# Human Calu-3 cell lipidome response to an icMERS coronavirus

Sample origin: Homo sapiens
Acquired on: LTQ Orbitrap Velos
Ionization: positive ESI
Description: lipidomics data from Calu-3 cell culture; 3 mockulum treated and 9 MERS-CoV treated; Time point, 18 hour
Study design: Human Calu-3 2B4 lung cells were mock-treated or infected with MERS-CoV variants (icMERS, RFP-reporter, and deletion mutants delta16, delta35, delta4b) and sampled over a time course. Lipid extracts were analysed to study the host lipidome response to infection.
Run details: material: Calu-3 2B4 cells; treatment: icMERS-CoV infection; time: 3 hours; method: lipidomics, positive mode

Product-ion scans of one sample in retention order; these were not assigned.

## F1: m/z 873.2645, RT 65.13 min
peak_mz|Rel. Int. (%)
599.5139|100
687.7004|96
813.7285|75
183.9510|59
814.7321|53
854.7943|26
855.9039|23
184.9760|22
812.9637|14
275.0240|13
812.1077|9
688.6780|8
784.0652|7
829.8939|7
492.3531|7
837.2955|6
856.7601|6
771.7220|5
186.1033|5
576.4386|5
707.5040|5
353.3769|4

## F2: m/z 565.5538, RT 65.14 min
peak_mz|Rel. Int. (%)
309.2775|100
291.2861|55
297.2874|52
253.1979|49
169.0926|35
183.1007|27
155.0747|27
127.0574|24
141.0315|23
197.1679|23
239.1635|23
281.2155|20
113.0498|16
257.2011|10
547.5958|8
211.1456|8
536.7105|7
137.0218|7
123.0139|6
151.1002|5
537.7322|5
379.3644|5

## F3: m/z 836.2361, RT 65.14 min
peak_mz|Rel. Int. (%)
149.0445|100
221.0841|81
281.0506|77
283.0478|71
357.0667|68
282.0508|52
299.0614|47
223.0803|45
287.0063|41
120.9659|40
285.0090|39
356.0699|35
301.0589|34
222.0849|34
343.0158|34
147.0656|34
225.0425|32
355.0698|31
266.9986|31
151.0411|28
300.0613|28
286.0092|26

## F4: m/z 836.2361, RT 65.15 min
peak_mz|Rel. Int. (%)
357.1050|100
792.6951|71
355.1291|46
356.1113|45
358.0841|33
359.0957|30
776.7128|27
777.7319|23
793.7508|20
281.0145|16
283.1407|15
474.5056|14
448.3840|12
505.2574|12
282.0290|12
268.9804|11
791.7587|9
818.6645|9
431.1255|9
651.6762|8
433.1851|7
284.0734|7

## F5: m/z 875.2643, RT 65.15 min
peak_mz|Rel. Int. (%)
815.6356|100
816.7341|55
601.6064|18
689.7147|17
733.6541|11
831.6959|11
690.6458|6
832.6306|6
691.6759|5
599.6200|4
600.6501|3
857.9427|3
857.0339|3
734.7028|3

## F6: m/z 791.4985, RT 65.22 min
peak_mz|Rel. Int. (%)
435.5052|100
417.4830|56
606.6965|53
321.9868|20
649.8465|20
184.0258|20
605.7024|15
667.7508|10
774.0268|10
650.8737|9
774.6596|9
645.7057|8
693.8320|6
772.7278|5
671.7736|4
648.8366|4
185.0048|4
731.7459|3

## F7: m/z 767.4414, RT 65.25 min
peak_mz|Rel. Int. (%)
393.4229|100
375.3771|55
707.4669|43
620.6715|41
642.7042|33
749.8912|21
647.7405|20
708.6487|20
669.6297|20
668.7237|17
340.0142|17
626.6156|16
750.6092|14
646.7740|14
183.9863|12
621.6552|10
748.8802|8
625.6471|8
643.7469|7
723.7285|6
498.3281|3
641.9849|3

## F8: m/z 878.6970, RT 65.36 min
peak_mz|Rel. Int. (%)
183.9969|100
818.7621|30
819.7405|17
737.7740|15
592.5339|5
695.8466|3
817.8502|2

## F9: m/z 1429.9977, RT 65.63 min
peak_mz|Rel. Int. (%)
1411.3396|100
853.4657|61
1380.8387|60
854.6791|59
852.6002|59
826.4564|59
551.5840|58
851.6154|55
601.4674|50
1352.2573|47
575.6530|47
895.5142|38
1340.8402|36
573.6405|33
1303.0509|33
1243.0560|33
1241.7094|33
855.5352|32
823.5238|31
857.3701|30
577.6798|28
1358.6289|28

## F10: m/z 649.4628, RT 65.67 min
peak_mz|Rel. Int. (%)
442.3128|100
441.3040|43
592.4313|37
443.3050|36
593.4375|20
386.2359|11
385.2305|8
347.1480|7
348.1574|6
631.7021|5
241.0951|5
591.4487|4
379.3497|3
387.2423|3
577.6100|3
536.3542|3
361.3693|2
349.2461|2
291.1626|2

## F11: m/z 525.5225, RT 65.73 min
peak_mz|Rel. Int. (%)
507.5161|100
453.4823|18

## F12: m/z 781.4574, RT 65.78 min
peak_mz|Rel. Int. (%)
407.4030|100
389.4128|44
339.9849|19
764.2766|17
656.7872|3

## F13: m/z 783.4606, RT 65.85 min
peak_mz|Rel. Int. (%)
389.4738|100
723.6554|91
766.5139|70
340.0371|56
765.3809|48
724.6765|34
341.0902|26
342.0317|23
406.4836|15
599.6921|14
184.1303|12
764.0102|9
263.2289|6
236.0289|5
739.7629|5
600.6802|5
179.1571|4
767.1716|4
278.3244|3
207.2536|3
658.9978|3
233.2765|3

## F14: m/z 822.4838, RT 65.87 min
peak_mz|Rel. Int. (%)
184.0078|100
763.6190|70
779.7363|11
804.8469|7
762.5986|7
681.7159|6
292.3064|4
803.8804|4
639.6539|3
698.7351|3
462.4284|2
699.6616|2
724.6554|2

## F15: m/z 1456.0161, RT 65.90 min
peak_mz|Rel. Int. (%)
602.7336|100
877.6885|91
1438.2549|87
601.6725|78
852.6084|74
879.6407|70
851.8163|65
1437.3325|61
853.6935|60
604.6951|41
880.5756|39
1228.2001|37
878.7283|34
1004.8522|33
863.5909|33
603.5094|31
576.7144|28
865.4968|28
577.7794|27
839.8447|26
599.7436|26
742.1925|25

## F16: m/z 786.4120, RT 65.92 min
peak_mz|Rel. Int. (%)
184.0732|100
786.4144|31
395.3517|23
339.2892|11
367.3214|5
392.2932|4
124.9993|3
313.2779|3
423.3824|2
448.3566|2

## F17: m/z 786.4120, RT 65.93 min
peak_mz|Rel. Int. (%)
392.3237|100
448.4048|55
183.9702|44
395.3492|31
768.8209|29
339.3425|17
768.1548|17
474.4403|13
420.4148|10
645.7355|8
476.4922|7
409.6545|7
393.1659|7
423.5085|6
364.3264|6
390.4568|6
391.4470|5
726.6868|4
367.4503|4
446.4299|4
725.7020|3
669.8172|2

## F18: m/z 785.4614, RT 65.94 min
peak_mz|Rel. Int. (%)
725.6290|100
408.4776|93
391.4788|69
184.0502|60
767.8323|51
726.6113|42
766.8593|33
410.4782|30
392.3307|29
389.4155|27
741.9684|26
390.3263|21
451.4558|19
768.5608|18
343.1053|17
394.3926|14
447.4484|14
411.7391|13
342.0466|13
184.9732|10
208.1031|10
446.4758|9

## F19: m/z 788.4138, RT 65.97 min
peak_mz|Rel. Int. (%)
184.0730|100
788.4169|45

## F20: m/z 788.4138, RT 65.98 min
peak_mz|Rel. Int. (%)
184.0228|100
647.7074|63
393.3321|8
769.7758|7
603.6659|6
392.4241|6
770.8006|5
184.9403|4
449.5356|4
448.4408|3
395.4661|3
729.6403|2

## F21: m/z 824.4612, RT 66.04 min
peak_mz|Rel. Int. (%)
184.0731|100
765.5760|40
146.9816|22
619.6022|19
185.0767|9
641.5859|9
124.9996|3

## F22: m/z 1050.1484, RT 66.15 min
peak_mz|Rel. Int. (%)
525.6305|100
524.6971|66
526.5989|41

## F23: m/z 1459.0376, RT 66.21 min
peak_mz|Rel. Int. (%)
875.5403|100
1336.2106|92
857.6936|85
871.8464|60
601.7908|55
850.6097|52
869.6781|49
1410.2080|47
883.6610|46
1189.7490|45
851.6124|41
1398.6068|39
1441.5557|39
879.6708|37
859.7118|36
1252.8932|36
1097.9668|36
1440.1630|35
858.6095|35
1204.0123|33
1304.2107|32
847.6412|31

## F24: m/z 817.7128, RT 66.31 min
peak_mz|Rel. Int. (%)
183.9706|100
799.7402|11
184.9795|5
693.7782|3
671.6952|2

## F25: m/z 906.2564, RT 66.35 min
peak_mz|Rel. Int. (%)
355.0696|100
341.0172|83
221.0840|70
359.0280|53
184.0730|50
281.0508|48
149.0446|41
225.0427|32
429.0877|31
299.0613|30
285.0093|23
239.0948|21
400.9839|19
415.0363|19
207.0321|14
147.0654|14
266.9984|13
344.9763|6
418.9936|6
326.9653|6
185.0769|6
295.1029|5

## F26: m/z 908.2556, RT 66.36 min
peak_mz|Rel. Int. (%)
221.0841|100
355.0695|94
341.0172|84
281.0509|64
149.0447|62
359.0283|54
225.0426|51
357.0674|48
356.0701|48
299.0616|43
343.0153|37
342.0174|37
285.0093|35
429.0876|33
361.0261|28
360.0287|28
147.0655|25
239.0949|25
222.0843|25
431.0869|22
207.0320|21
282.0513|20

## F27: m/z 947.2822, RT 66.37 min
peak_mz|Rel. Int. (%)
930.9347|100
929.9821|74
888.8761|54
865.8599|53
931.6982|36
890.1985|35
866.7737|27
912.9833|25
891.9439|24
874.1135|24
890.9924|21
887.7975|20
498.5853|20
848.1219|19
690.6436|18
616.6404|18
860.2985|18
695.5938|18
863.7910|17
663.6716|16
902.1857|16
566.8846|16

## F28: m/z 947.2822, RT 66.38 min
peak_mz|Rel. Int. (%)
928.9015|100
929.9266|85
887.8455|28
886.7964|28
865.9224|27
911.0950|23
864.8724|22
938.4017|20
690.6347|20
888.7639|19
886.0601|16
937.2498|14
911.9677|13
752.8024|12
826.5198|12
771.1098|11
663.4882|11
351.3480|11
631.0318|11
603.7246|10
829.1874|10
577.6858|10

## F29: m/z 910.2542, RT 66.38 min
peak_mz|Rel. Int. (%)
149.0446|100
221.0838|84
343.0150|74
281.0505|54
341.0166|54
225.0423|50
361.0259|46
342.0176|44
223.0801|44
357.0669|39
359.0284|36
222.0845|35
287.0069|33
282.0516|32
147.0654|32
283.0481|31
285.0092|30
239.0943|29
299.0607|29
151.0414|27
227.0390|27
301.0591|27

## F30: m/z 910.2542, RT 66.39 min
peak_mz|Rel. Int. (%)
431.0847|100
357.0515|61
430.1284|50
432.1105|47
433.1839|41
355.0436|38
429.0848|37
342.9754|30
341.0067|26
356.0643|26
358.0640|21
359.1011|20
342.0157|17
893.0912|15
344.0135|12
269.0056|10
283.0678|10
267.0469|8
280.9948|8
345.0172|8
824.8068|8
891.7745|7
